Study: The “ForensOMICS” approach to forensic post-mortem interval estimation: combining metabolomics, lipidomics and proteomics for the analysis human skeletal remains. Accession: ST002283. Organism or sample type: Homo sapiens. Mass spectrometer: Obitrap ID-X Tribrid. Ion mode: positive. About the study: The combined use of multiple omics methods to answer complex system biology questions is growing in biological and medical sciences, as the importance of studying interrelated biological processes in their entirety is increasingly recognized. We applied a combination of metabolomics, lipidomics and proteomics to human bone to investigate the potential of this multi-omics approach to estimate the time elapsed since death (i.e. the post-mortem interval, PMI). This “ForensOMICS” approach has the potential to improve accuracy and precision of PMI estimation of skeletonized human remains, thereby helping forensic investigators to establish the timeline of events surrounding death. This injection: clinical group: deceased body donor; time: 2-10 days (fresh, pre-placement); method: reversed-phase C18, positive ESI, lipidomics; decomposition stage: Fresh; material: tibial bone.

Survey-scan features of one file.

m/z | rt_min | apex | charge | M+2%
541.4518 | 1.29 | 3.4e5 | - | -
920.6899 | 1.29 | 3.4e5 | 1 | -
656.5313 | 1.29 | 3.3e5 | - | -
642.5161 | 1.29 | 3.2e5 | - | -
805.5743 | 1.29 | 3.1e5 | - | -
887.6109 | 1.29 | 3.1e5 | 2 | -
667.2226 | 1.29 | 3.1e5 | - | -
379.3627 | 1.29 | 3.1e5 | - | -
700.5572 | 1.29 | 3.0e5 | 1 | -
705.4462 | 1.29 | 3.0e5 | - | -
837.0921 | 1.29 | 3.0e5 | - | -
720.0090 | 1.29 | 2.9e5 | - | -
704.5445 | 1.29 | 2.9e5 | - | -
661.1965 | 1.29 | 2.8e5 | - | -
757.0374 | 1.29 | 2.8e5 | - | -
568.4794 | 1.29 | 2.8e5 | - | -
730.5704 | 1.29 | 2.8e5 | - | -
651.1228 | 1.29 | 2.8e5 | - | -
528.4388 | 1.29 | 2.8e5 | - | -
695.5125 | 1.29 | 2.8e5 | - | -
1184.8462 | 1.29 | 2.8e5 | - | -
923.6392 | 1.29 | 2.7e5 | 1 | -
676.3238 | 1.29 | 2.7e5 | - | -
865.5974 | 1.30 | 2.9e5 | 1 | -
964.7161 | 1.30 | 2.8e5 | 1 | -
675.7601 | 1.32 | 2.9e5 | - | -
680.6528 | 1.33 | 2.9e5 | - | -
946.1541 | 1.48 | 2.9e5 | - | -
842.0259 | 1.50 | 1.3e6 | - | -
885.5507 | 1.50 | 1.1e6 | 2 | -
863.5377 | 1.50 | 1.1e6 | 1 | -
611.0545 | 1.50 | 1.0e6 | 3 | -
776.5735 | 1.50 | 6.6e5 | - | -
640.4050 | 1.50 | 6.4e5 | 3 | -
929.5763 | 1.50 | 6.2e5 | 2 | -
655.4152 | 1.50 | 5.4e5 | - | -
888.1126 | 1.50 | 4.4e5 | - | -
879.6116 | 1.50 | 4.4e5 | - | -
684.7665 | 1.50 | 3.6e5 | - | -
797.4986 | 1.51 | 1.7e6 | 1 | -
581.7036 | 1.51 | 1.1e6 | 3 | -
625.7296 | 1.51 | 7.0e5 | 3 | -
567.0281 | 1.52 | 1.4e6 | 1 | -
596.3792 | 1.52 | 1.3e6 | 3 | -
538.0118 | 1.52 | 1.3e6 | - | -
907.5644 | 1.52 | 6.6e5 | 2 | -
508.9955 | 1.52 | 5.6e5 | - | -
575.4142 | 1.52 | 4.5e5 | - | -
1030.5192 | 1.52 | 4.3e5 | - | -
443.3375 | 1.52 | 4.1e5 | - | -
669.7562 | 1.52 | 3.9e5 | 3 | -
992.5027 | 1.52 | 3.6e5 | - | -
619.4403 | 1.52 | 3.5e5 | - | -
399.3092 | 1.52 | 3.3e5 | - | -
487.3620 | 1.52 | 3.2e5 | - | -
531.3878 | 1.52 | 2.8e5 | - | -
791.5946 | 1.52 | 2.8e5 | - | -
1004.0101 | 1.52 | 2.8e5 | - | -
493.6518 | 1.53 | 1.1e6 | - | -
611.7233 | 1.53 | 5.2e5 | - | -
552.3528 | 1.54 | 1.5e6 | 3 | -
567.6967 | 1.54 | 6.8e5 | - | -
938.4830 | 1.54 | 4.3e5 | - | -
954.4919 | 1.54 | 3.5e5 | - | -
508.3267 | 1.55 | 1.4e6 | 3 | -
841.5244 | 1.55 | 1.3e6 | 1 | -
995.2202 | 1.55 | 4.8e5 | - | -
959.9847 | 1.55 | 3.7e5 | 2 | -
942.4819 | 1.55 | 3.3e5 | - | -
819.5116 | 1.56 | 1.8e6 | 2 | -
577.3678 | 1.56 | 1.6e6 | - | -
567.3623 | 1.56 | 1.5e6 | - | -
798.0004 | 1.56 | 1.4e6 | - | -
555.3545 | 1.56 | 1.2e6 | 2 | -
478.9762 | 1.56 | 1.1e6 | 3 | -
493.9861 | 1.56 | 1.1e6 | - | -
464.3005 | 1.56 | 8.4e5 | 3 | -
538.3463 | 1.56 | 7.1e5 | - | -
533.8432 | 1.56 | 7.1e5 | - | -
630.3465 | 1.56 | 6.5e5 | - | -
601.4717 | 1.56 | 6.1e5 | - | -
996.0047 | 1.56 | 6.0e5 | - | -
966.4921 | 1.56 | 5.0e5 | - | -
742.9055 | 1.56 | 5.0e5 | - | -
903.9615 | 1.56 | 3.5e5 | - | -
828.9496 | 1.56 | 2.8e5 | - | -
873.4539 | 1.57 | 5.8e5 | - | -
839.9326 | 1.57 | 5.3e5 | - | -
823.4412 | 1.57 | 4.0e5 | - | -
467.8044 | 1.57 | 3.6e5 | - | -
881.4521 | 1.58 | 4.8e5 | - | -
697.8623 | 1.58 | 4.8e5 | 1 | -
494.3201 | 1.58 | 4.2e5 | - | -
750.3826 | 1.58 | 3.6e5 | - | -
644.3455 | 1.58 | 3.2e5 | - | -
511.3286 | 1.59 | 1.3e6 | 2 | -
621.8955 | 1.59 | 1.2e6 | - | -
740.4651 | 1.59 | 1.0e6 | - | -
533.3420 | 1.59 | 1.0e6 | - | -
784.4900 | 1.59 | 8.7e5 | - | -
577.8695 | 1.59 | 8.3e5 | - | -
489.3156 | 1.59 | 8.2e5 | - | -
828.5174 | 1.59 | 6.9e5 | - | -
959.4862 | 1.59 | 5.9e5 | - | -
805.4215 | 1.59 | 5.7e5 | 1 | -
783.4006 | 1.59 | 5.6e5 | - | -
872.5431 | 1.59 | 5.2e5 | - | -
784.4018 | 1.59 | 5.2e5 | - | -
743.4059 | 1.59 | 4.8e5 | - | -
850.4456 | 1.59 | 4.7e5 | - | -
1008.3637 | 1.59 | 4.3e5 | - | -
630.8470 | 1.59 | 4.3e5 | - | -
726.8699 | 1.59 | 4.1e5 | - | -
667.2304 | 1.59 | 4.0e5 | - | -
779.4107 | 1.59 | 3.5e5 | - | -
408.3334 | 1.59 | 3.4e5 | - | -
902.4749 | 1.59 | 3.4e5 | - | -
820.4368 | 1.59 | 3.3e5 | - | -
708.3740 | 1.59 | 3.1e5 | - | -
777.3917 | 1.59 | 3.1e5 | - | -
789.3894 | 1.59 | 3.0e5 | - | -
737.4081 | 1.59 | 3.0e5 | - | -
694.3808 | 1.59 | 3.0e5 | - | -
873.9578 | 1.59 | 3.0e5 | - | -
517.7921 | 1.59 | 2.8e5 | - | -
571.3573 | 1.60 | 4.8e5 | - | -
967.4922 | 1.60 | 4.5e5 | - | -
824.4232 | 1.60 | 3.3e5 | - | -
684.2567 | 1.61 | 6.9e5 | - | -
423.2765 | 1.61 | 5.3e5 | - | -
896.4544 | 1.61 | 4.8e5 | - | -
445.2894 | 1.61 | 3.8e5 | - | -
449.6255 | 1.61 | 3.8e5 | - | -
696.3702 | 1.61 | 3.3e5 | - | -
795.4179 | 1.61 | 3.0e5 | - | -
487.1669 | 1.62 | 1.1e6 | 1 | -
489.8177 | 1.62 | 5.0e5 | - | -
722.3847 | 1.62 | 4.6e5 | - | -
505.1774 | 1.62 | 4.6e5 | - | -
467.3023 | 1.62 | 4.3e5 | - | -
723.3842 | 1.62 | 4.2e5 | - | -
699.3814 | 1.62 | 4.0e5 | - | -
770.3824 | 1.62 | 3.5e5 | - | -
652.4124 | 1.62 | 1.8e6 | 1 | -
696.4385 | 1.62 | 1.1e6 | - | -
549.3442 | 1.62 | 5.7e5 | 2 | -
595.3217 | 1.62 | 5.6e5 | - | -
692.3739 | 1.62 | 5.6e5 | 1 | -
481.2426 | 1.62 | 5.2e5 | - | -
538.3003 | 1.62 | 4.9e5 | - | -
566.2938 | 1.62 | 4.8e5 | - | -
781.4239 | 1.62 | 4.4e5 | - | -
637.3326 | 1.62 | 4.0e5 | - | -
441.2473 | 1.62 | 4.0e5 | - | -
837.4442 | 1.62 | 3.9e5 | - | -
649.3336 | 1.62 | 3.9e5 | - | -
663.3485 | 1.62 | 3.6e5 | - | -
808.4388 | 1.62 | 3.6e5 | - | -
817.4157 | 1.62 | 3.4e5 | - | -
401.2634 | 1.62 | 3.1e5 | - | -
623.3151 | 1.62 | 2.7e5 | - | -
505.3183 | 1.63 | 8.2e5 | - | -
527.3308 | 1.63 | 7.8e5 | 2 | -
707.2225 | 1.63 | 7.2e5 | - | -
467.2622 | 1.63 | 5.9e5 | - | -
742.3884 | 1.63 | 5.1e5 | - | -
665.3672 | 1.63 | 4.4e5 | - | -
425.2522 | 1.63 | 4.4e5 | - | -
593.3704 | 1.63 | 4.3e5 | - | -
680.3737 | 1.63 | 4.0e5 | - | -
497.2732 | 1.63 | 4.0e5 | - | -
690.3584 | 1.63 | 3.7e5 | - | -
651.3490 | 1.63 | 3.6e5 | - | -
629.3395 | 1.63 | 3.4e5 | - | -
526.2953 | 1.63 | 3.3e5 | - | -
496.2900 | 1.63 | 3.0e5 | - | -
370.2100 | 1.63 | 2.8e5 | - | -
592.3095 | 1.63 | 2.7e5 | - | -
527.1592 | 1.64 | 1.4e6 | 1 | -
360.1511 | 1.64 | 8.5e5 | - | -
396.2253 | 1.64 | 4.9e5 | - | -
588.2767 | 1.64 | 4.9e5 | - | -
617.3022 | 1.64 | 4.4e5 | - | -
550.2993 | 1.64 | 4.2e5 | - | -
720.3679 | 1.64 | 4.0e5 | - | -
383.1941 | 1.64 | 4.0e5 | - | -
505.2403 | 1.64 | 4.0e5 | - | -
552.3160 | 1.64 | 3.7e5 | - | -
511.2523 | 1.64 | 3.7e5 | - | -
531.2555 | 1.64 | 3.6e5 | - | -
623.3539 | 1.64 | 3.6e5 | - | -
455.2627 | 1.64 | 3.5e5 | - | -
453.2468 | 1.64 | 3.5e5 | - | -
491.2245 | 1.64 | 3.3e5 | - | -
440.2153 | 1.64 | 3.2e5 | - | -
616.3093 | 1.64 | 3.1e5 | - | -
568.3112 | 1.64 | 3.0e5 | - | -
354.2146 | 1.64 | 3.0e5 | - | -
524.2840 | 1.64 | 2.9e5 | - | -
371.2291 | 1.65 | 1.0e6 | - | -
